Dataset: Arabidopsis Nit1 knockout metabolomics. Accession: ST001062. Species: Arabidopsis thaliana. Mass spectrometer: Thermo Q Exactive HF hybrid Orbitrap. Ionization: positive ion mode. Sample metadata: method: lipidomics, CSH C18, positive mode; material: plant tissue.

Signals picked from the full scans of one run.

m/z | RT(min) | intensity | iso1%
753.616 | 6.83 | 6.2e5 | 54
800.657 | 6.83 | 6.0e5 | 63
791.632 | 6.83 | 5.1e5 | -
748.661 | 6.84 | 1.6e6 | 59
640.589 | 6.84 | 1.1e6 | 39
863.697 | 6.84 | 1.0e6 | 57
688.609 | 6.84 | 8.6e5 | -
869.684 | 6.84 | 8.2e5 | -
552.433 | 6.84 | 7.6e5 | -
617.513 | 6.85 | 4.6e6 | 42
577.520 | 6.85 | 7.3e5 | 48
313.274 | 6.85 | 6.0e5 | 14
339.290 | 6.85 | 4.9e5 | 27
842.665 | 6.87 | 4.9e6 | 56
894.620 | 6.87 | 4.1e6 | 52
784.662 | 6.87 | 1.8e6 | 58
916.603 | 6.87 | 1.4e6 | 48
749.624 | 6.87 | 1.4e6 | 65
796.610 | 6.87 | 1.1e6 | 44
156.113 | 6.87 | 1.1e6 | -
1023.702 | 6.87 | 9.2e5 | -
789.617 | 6.87 | 7.9e5 | 53
769.488 | 6.87 | 6.9e5 | 44
922.292 | 6.87 | 1.0e6 | 84
191.107 | 6.88 | 1.4e6 | 14
1002.755 | 6.88 | 5.9e5 | 76
732.667 | 6.89 | 2.9e6 | 54
664.625 | 6.89 | 2.7e6 | 53
737.622 | 6.89 | 1.6e6 | -
686.608 | 6.89 | 1.3e6 | 40
714.657 | 6.89 | 9.5e5 | 69
697.630 | 6.89 | 7.9e5 | -
760.699 | 6.89 | 6.9e5 | -
822.565 | 6.89 | 6.3e5 | 50
976.739 | 6.89 | 5.6e5 | 52
761.702 | 6.89 | 5.4e5 | 30
680.623 | 6.89 | 5.2e5 | -
214.102 | 6.91 | 1.4e6 | -
324.217 | 6.92 | 4.5e6 | -
638.609 | 6.92 | 3.3e6 | 43
150.027 | 6.92 | 3.2e6 | -
424.794 | 6.92 | 2.9e6 | 47
392.288 | 6.92 | 2.5e6 | -
850.676 | 6.92 | 2.1e6 | -
413.267 | 6.92 | 1.8e6 | 25
852.675 | 6.92 | 1.7e6 | 54
857.628 | 6.92 | 1.7e6 | 62
660.592 | 6.92 | 1.5e6 | 44
436.343 | 6.92 | 1.3e6 | 28
617.603 | 6.92 | 1.3e6 | 45
848.582 | 6.92 | 1.3e6 | 46
682.636 | 6.92 | 1.2e6 | 47
738.625 | 6.92 | 9.0e5 | 30
191.071 | 6.92 | 8.2e5 | -
242.121 | 6.92 | 7.9e5 | -
704.618 | 6.92 | 7.7e5 | 54
876.693 | 6.92 | 7.2e5 | 69
808.549 | 6.92 | 6.2e5 | 37
395.368 | 6.92 | 6.2e5 | -
774.603 | 6.92 | 5.3e5 | 47
812.619 | 6.93 | 7.0e5 | 55
828.694 | 6.94 | 1.4e6 | 59
851.679 | 6.94 | 9.8e5 | -
656.620 | 6.94 | 8.7e5 | 60
668.620 | 6.95 | 5.9e5 | 58
887.569 | 6.97 | 1.2e6 | 66
901.549 | 6.98 | 2.0e6 | 57
923.530 | 6.98 | 5.4e5 | 62
666.605 | 6.99 | 1.3e6 | 42
659.503 | 7.00 | 5.8e5 | 54
163.133 | 7.01 | 1.6e6 | -
648.536 | 7.03 | 9.1e5 | 47
870.598 | 7.03 | 6.5e5 | -
848.617 | 7.04 | 1.8e6 | 55
821.681 | 7.04 | 1.1e6 | 67
884.720 | 7.04 | 5.1e5 | 64
1007.718 | 7.04 | 5.0e5 | 62
816.724 | 7.04 | 3.4e6 | 63
906.702 | 7.04 | 8.3e5 | 51
844.755 | 7.05 | 4.9e5 | 69
610.542 | 7.07 | 8.4e5 | 38
806.535 | 7.07 | 8.1e5 | 42
822.600 | 7.08 | 4.0e6 | 49
868.681 | 7.08 | 1.8e6 | 55
1049.713 | 7.08 | 1.1e6 | 47
880.686 | 7.08 | 2.8e6 | 50
858.705 | 7.08 | 1.9e6 | 55
844.582 | 7.08 | 1.1e6 | 56
615.497 | 7.08 | 8.3e5 | 43
679.619 | 7.09 | 1.1e6 | 61
187.062 | 7.09 | 9.5e5 | -
737.622 | 7.09 | 7.2e5 | 57
798.641 | 7.10 | 3.7e6 | 64
426.304 | 7.10 | 8.5e5 | -
325.221 | 7.10 | 8.1e5 | -
1024.760 | 7.10 | 7.1e5 | 62
812.693 | 7.10 | 6.5e5 | 75
826.673 | 7.10 | 5.3e5 | -
789.616 | 7.12 | 2.6e6 | 59
746.610 | 7.12 | 2.0e6 | -
750.627 | 7.12 | 1.1e6 | -
803.596 | 7.13 | 2.5e6 | 55
411.786 | 7.13 | 7.1e5 | 39
279.153 | 7.13 | 6.6e5 | -
214.080 | 7.14 | 1.5e6 | -
828.762 | 7.14 | 1.2e6 | 68
805.685 | 7.15 | 3.7e6 | 59
214.074 | 7.15 | 6.2e5 | -
434.826 | 7.15 | 5.8e5 | -
747.682 | 7.16 | 5.2e6 | 60
765.692 | 7.16 | 3.0e6 | 64
800.729 | 7.16 | 2.8e6 | 61
697.630 | 7.16 | 6.9e5 | -
214.101 | 7.17 | 9.4e5 | -
845.628 | 7.19 | 1.7e6 | 60
470.436 | 7.20 | 4.3e6 | 36
688.623 | 7.20 | 6.8e5 | 52
818.226 | 7.20 | 5.9e5 | 84
787.601 | 7.20 | 4.7e6 | 65
425.802 | 7.20 | 1.4e6 | 66
1056.277 | 7.20 | 5.8e5 | -
840.673 | 7.21 | 4.1e6 | 56
666.640 | 7.21 | 2.2e6 | 38
810.678 | 7.21 | 1.8e6 | 50
448.841 | 7.21 | 1.5e6 | 63
383.368 | 7.21 | 6.6e5 | -
764.636 | 7.21 | 6.3e5 | -
529.405 | 7.21 | 5.5e5 | -
678.641 | 7.22 | 5.1e5 | -
640.624 | 7.22 | 1.8e6 | 52
852.673 | 7.22 | 1.4e6 | 60
886.654 | 7.22 | 8.5e5 | 53
765.617 | 7.23 | 2.1e6 | 76
896.675 | 7.23 | 1.2e6 | -
708.651 | 7.23 | 9.9e5 | 44
850.598 | 7.23 | 9.4e5 | -
652.625 | 7.23 | 7.1e5 | 42
909.528 | 7.23 | 6.9e5 | -
809.553 | 7.23 | 6.4e5 | -
878.697 | 7.24 | 1.5e6 | -
864.540 | 7.24 | 1.5e6 | -
879.712 | 7.24 | 9.2e5 | -
903.859 | 7.25 | 7.4e5 | -
840.989 | 7.25 | 1.1e6 | -
218.147 | 7.26 | 5.0e6 | -
870.566 | 7.26 | 1.5e6 | -
856.550 | 7.26 | 1.5e6 | 57
840.955 | 7.26 | 1.3e6 | -
218.642 | 7.26 | 5.5e5 | -
851.598 | 7.26 | 4.9e5 | -
828.640 | 7.27 | 1.4e6 | -
593.277 | 7.27 | 1.1e6 | -
812.559 | 7.28 | 1.4e6 | 44
873.050 | 7.28 | 6.4e5 | -
910.532 | 7.28 | 5.9e5 | -
895.562 | 7.29 | 2.9e6 | -
978.753 | 7.29 | 1.6e6 | 72
871.418 | 7.29 | 1.1e6 | -
575.504 | 7.29 | 6.9e5 | -
828.692 | 7.30 | 2.3e6 | 50
704.617 | 7.30 | 1.2e6 | -
998.745 | 7.30 | 1.1e6 | 74
995.779 | 7.30 | 7.9e5 | -
784.549 | 7.30 | 6.4e5 | -
868.646 | 7.30 | 1.5e6 | -
620.577 | 7.31 | 2.1e6 | 51
883.647 | 7.31 | 9.1e5 | -
242.121 | 7.31 | 6.4e5 | -
160.023 | 7.31 | 6.3e5 | -
214.101 | 7.33 | 1.1e6 | -
747.681 | 7.33 | 1.8e6 | -
882.645 | 7.33 | 1.5e6 | -
898.736 | 7.34 | 1.1e6 | 62
840.646 | 7.34 | 9.3e5 | 52
805.685 | 7.34 | 8.6e5 | 65
920.718 | 7.35 | 8.1e5 | 75
233.112 | 7.35 | 5.9e5 | -
787.601 | 7.36 | 3.3e6 | 57
836.615 | 7.36 | 6.2e5 | 42
810.678 | 7.37 | 1.1e6 | 64
901.548 | 7.37 | 8.5e5 | 63
508.546 | 7.38 | 4.4e6 | 35
141.001 | 7.38 | 4.2e6 | -
814.633 | 7.38 | 3.1e6 | 53
214.080 | 7.38 | 1.4e6 | -
214.102 | 7.38 | 1.3e6 | -
608.541 | 7.38 | 7.1e5 | 62
765.617 | 7.40 | 1.4e6 | 65
859.643 | 7.41 | 3.2e6 | 61
816.640 | 7.41 | 5.2e5 | -
710.667 | 7.41 | 4.9e6 | 56
397.383 | 7.41 | 3.3e6 | 38
208.057 | 7.41 | 1.8e6 | -
859.253 | 7.41 | 1.8e6 | 64
208.307 | 7.41 | 1.5e6 | 42
883.252 | 7.41 | 1.3e6 | 83
208.063 | 7.41 | 1.2e6 | -
208.556 | 7.41 | 1.2e6 | 15
833.335 | 7.41 | 1.1e6 | -
819.627 | 7.41 | 9.9e5 | 54
208.313 | 7.41 | 9.5e5 | 36
894.029 | 7.41 | 8.1e5 | -
208.563 | 7.41 | 7.5e5 | -
895.032 | 7.41 | 7.4e5 | -
902.320 | 7.41 | 6.4e5 | 70
817.218 | 7.41 | 6.2e5 | -
797.644 | 7.41 | 6.1e5 | -
819.217 | 7.41 | 4.8e5 | -
833.150 | 7.42 | 9.5e5 | -
413.802 | 7.42 | 6.3e5 | 58
1072.771 | 7.42 | 5.5e5 | 70
818.220 | 7.42 | 5.3e5 | -
304.208 | 7.44 | 6.6e5 | -
395.368 | 7.44 | 4.9e5 | 31
217.890 | 7.45 | 4.2e6 | 20
218.140 | 7.45 | 2.7e6 | -
217.896 | 7.45 | 2.6e6 | 18
808.550 | 7.45 | 2.4e6 | 52
218.147 | 7.45 | 1.6e6 | -
597.546 | 7.45 | 1.4e6 | 34
341.306 | 7.45 | 1.0e6 | -
313.274 | 7.45 | 1.0e6 | -
593.277 | 7.45 | 6.7e5 | -
909.529 | 7.45 | 6.6e5 | 78
217.195 | 7.45 | 5.3e5 | -
856.550 | 7.45 | 5.1e5 | 32
630.598 | 7.45 | 4.4e6 | 49
748.684 | 7.45 | 1.0e6 | -
162.149 | 7.45 | 9.2e5 | -
674.610 | 7.45 | 9.0e5 | -
409.384 | 7.45 | 8.4e5 | -
642.605 | 7.45 | 8.2e5 | -
341.321 | 7.45 | 8.0e5 | -
878.692 | 7.45 | 7.1e5 | -
864.545 | 7.45 | 7.0e5 | -
162.153 | 7.45 | 6.7e5 | -
675.614 | 7.45 | 6.7e5 | -
162.400 | 7.45 | 5.7e5 | -
657.583 | 7.45 | 5.7e5 | 30
191.180 | 7.45 | 5.2e5 | -
531.493 | 7.45 | 4.9e5 | -
463.430 | 7.45 | 4.9e5 | -
149.133 | 7.46 | 5.3e5 | -
1000.759 | 7.47 | 7.7e5 | 49
784.660 | 7.48 | 5.2e6 | 62
716.641 | 7.48 | 1.5e6 | 50
747.682 | 7.48 | 1.5e6 | -
900.670 | 7.49 | 6.7e5 | 58
798.714 | 7.49 | 4.9e5 | 46
870.697 | 7.49 | 2.6e6 | 55
721.597 | 7.49 | 2.4e6 | 46
788.605 | 7.49 | 1.3e6 | 73
1026.776 | 7.49 | 1.0e6 | 69
575.505 | 7.49 | 6.9e5 | -
763.677 | 7.49 | 5.6e5 | 47
810.678 | 7.50 | 6.6e5 | 73
640.589 | 7.50 | 5.2e5 | 42
1051.729 | 7.51 | 6.0e5 | 59
620.578 | 7.54 | 4.2e6 | 53
692.657 | 7.54 | 1.3e6 | 49
647.460 | 7.54 | 1.3e6 | 41
646.593 | 7.54 | 1.1e6 | 54
714.639 | 7.54 | 8.2e5 | 56
802.634 | 7.55 | 7.1e5 | 46
595.474 | 7.55 | 5.4e5 | 35
688.623 | 7.55 | 4.6e6 | 52
685.554 | 7.55 | 5.2e5 | 43
680.599 | 7.56 | 2.6e6 | 51
279.153 | 7.56 | 8.0e5 | -
878.707 | 7.58 | 1.2e6 | 55
744.594 | 7.58 | 9.5e5 | 50
856.726 | 7.58 | 8.3e5 | 65
684.652 | 7.60 | 1.8e6 | 53
780.631 | 7.60 | 1.6e6 | 56
706.634 | 7.60 | 1.4e6 | 45
747.682 | 7.60 | 1.3e6 | 53
721.597 | 7.60 | 1.0e6 | 51
436.343 | 7.60 | 9.8e5 | -
805.684 | 7.60 | 9.3e5 | 73
413.802 | 7.60 | 7.5e5 | -
765.692 | 7.60 | 5.6e5 | 45
413.267 | 7.61 | 1.8e6 | 30
785.587 | 7.61 | 7.0e5 | 51
425.802 | 7.61 | 6.3e5 | -
696.652 | 7.61 | 5.2e5 | 56
226.952 | 7.61 | 4.9e5 | -
847.644 | 7.63 | 3.2e6 | 58
325.221 | 7.63 | 6.6e5 | -
682.614 | 7.63 | 5.5e5 | -
854.662 | 7.64 | 1.1e6 | 51
214.102 | 7.64 | 1.2e6 | -
666.605 | 7.65 | 6.5e5 | 54
842.688 | 7.66 | 4.0e6 | 54
822.623 | 7.66 | 2.5e6 | 59
670.615 | 7.66 | 8.0e5 | 43
383.368 | 7.66 | 7.5e5 | 35
653.588 | 7.66 | 6.5e5 | 48
214.074 | 7.67 | 6.5e5 | -
425.378 | 7.67 | 1.1e6 | 31
1000.758 | 7.67 | 7.5e5 | -
860.647 | 7.67 | 7.4e5 | -
635.577 | 7.67 | 6.7e5 | 46
856.699 | 7.67 | 6.3e5 | -
549.489 | 7.67 | 5.7e5 | 35
732.667 | 7.68 | 3.2e6 | 51
899.606 | 7.68 | 5.6e5 | 86
795.677 | 7.68 | 4.9e5 | 20
151.076 | 7.69 | 3.2e6 | 9
192.163 | 7.69 | 1.5e6 | 18
192.169 | 7.69 | 1.0e6 | 15
192.414 | 7.69 | 9.6e5 | -
192.420 | 7.69 | 6.1e5 | -
854.690 | 7.70 | 2.7e6 | 58
784.550 | 7.70 | 2.4e6 | 42
766.653 | 7.70 | 1.6e6 | 51
789.594 | 7.70 | 1.4e6 | 59
772.274 | 7.70 | 1.4e6 | 76
859.644 | 7.70 | 9.3e5 | -
1046.787 | 7.70 | 7.8e5 | -
769.489 | 7.70 | 6.8e5 | 47
407.368 | 7.70 | 6.5e5 | -
207.158 | 7.70 | 6.3e5 | -
772.615 | 7.70 | 5.8e5 | -
750.629 | 7.70 | 5.5e5 | -
550.418 | 7.70 | 5.4e5 | -
177.164 | 7.70 | 5.3e5 | -
397.383 | 7.70 | 5.1e5 | -
886.736 | 7.70 | 2.5e6 | 49
908.717 | 7.70 | 2.2e6 | 65
522.562 | 7.70 | 5.9e5 | 49
816.723 | 7.72 | 6.4e5 | 69
724.684 | 7.72 | 4.9e5 | -
892.245 | 7.73 | 9.7e5 | -
893.245 | 7.73 | 9.4e5 | -
894.244 | 7.73 | 9.0e5 | 47
872.618 | 7.73 | 7.0e5 | -
613.572 | 7.74 | 5.0e6 | 45
630.598 | 7.74 | 2.6e6 | 48
448.841 | 7.74 | 8.3e5 | 64
162.149 | 7.74 | 6.1e5 | -
896.673 | 7.74 | 5.1e5 | 59
882.029 | 7.75 | 6.1e5 | 126
895.038 | 7.75 | 5.8e5 | 112
653.564 | 7.75 | 2.1e6 | 43
633.544 | 7.75 | 1.2e6 | 45
628.589 | 7.75 | 6.7e5 | 32
144.175 | 7.76 | 5.5e5 | -
163.133 | 7.78 | 1.8e6 | 12
800.729 | 7.78 | 8.5e5 | 57
805.684 | 7.78 | 6.4e5 | 60
646.593 | 7.79 | 8.6e5 | 66
700.609 | 7.79 | 7.7e5 | 52
705.565 | 7.79 | 7.3e5 | 43
821.628 | 7.80 | 8.0e5 | -
816.673 | 7.80 | 5.5e5 | 65
722.646 | 7.81 | 6.9e5 | 68
462.857 | 7.81 | 5.1e5 | 52
789.617 | 7.81 | 6.9e5 | 65
785.665 | 7.81 | 6.3e5 | 38
226.952 | 7.81 | 5.8e5 | -
835.644 | 7.82 | 2.3e6 | 67
830.689 | 7.82 | 2.1e6 | 60
413.267 | 7.82 | 1.8e6 | 25
395.368 | 7.82 | 7.1e5 | 36
325.221 | 7.82 | 6.8e5 | -
775.680 | 7.83 | 2.5e6 | 57
618.620 | 7.83 | 5.8e5 | 46
770.725 | 7.83 | 1.6e6 | 56
129.102 | 7.83 | 5.2e5 | -
753.698 | 7.83 | 4.9e5 | 63
735.688 | 7.85 | 5.2e5 | -
694.672 | 7.86 | 5.0e5 | 47
425.290 | 7.86 | 7.2e5 | -
736.687 | 7.86 | 5.1e5 | 45
575.504 | 7.87 | 8.9e5 | 41
710.667 | 7.88 | 3.9e6 | 53
690.639 | 7.88 | 2.5e6 | 48
782.646 | 7.88 | 1.8e6 | 67
854.665 | 7.88 | 1.6e6 | 54
1002.775 | 7.88 | 1.4e6 | 71
813.623 | 7.88 | 1.4e6 | 63
747.608 | 7.88 | 1.1e6 | 58
632.599 | 7.88 | 9.8e5 | 37
765.618 | 7.88 | 5.2e5 | 56
1007.730 | 7.88 | 5.2e5 | 61
680.657 | 7.89 | 2.4e6 | 41
595.473 | 7.89 | 2.0e6 | 39
597.489 | 7.89 | 2.0e6 | 39
156.113 | 7.89 | 1.3e6 | -
586.593 | 7.89 | 1.1e6 | 42
409.384 | 7.89 | 7.9e5 | 39
551.556 | 7.89 | 7.2e5 | 48
1032.842 | 7.89 | 7.1e5 | 62
808.550 | 7.89 | 6.2e5 | 48
715.640 | 7.89 | 5.3e5 | -
551.505 | 7.89 | 5.0e5 | -
702.638 | 7.89 | 5.0e5 | 55
214.080 | 7.89 | 1.6e6 | -
813.571 | 7.91 | 5.2e5 | 50
131.163 | 7.92 | 2.1e6 | -
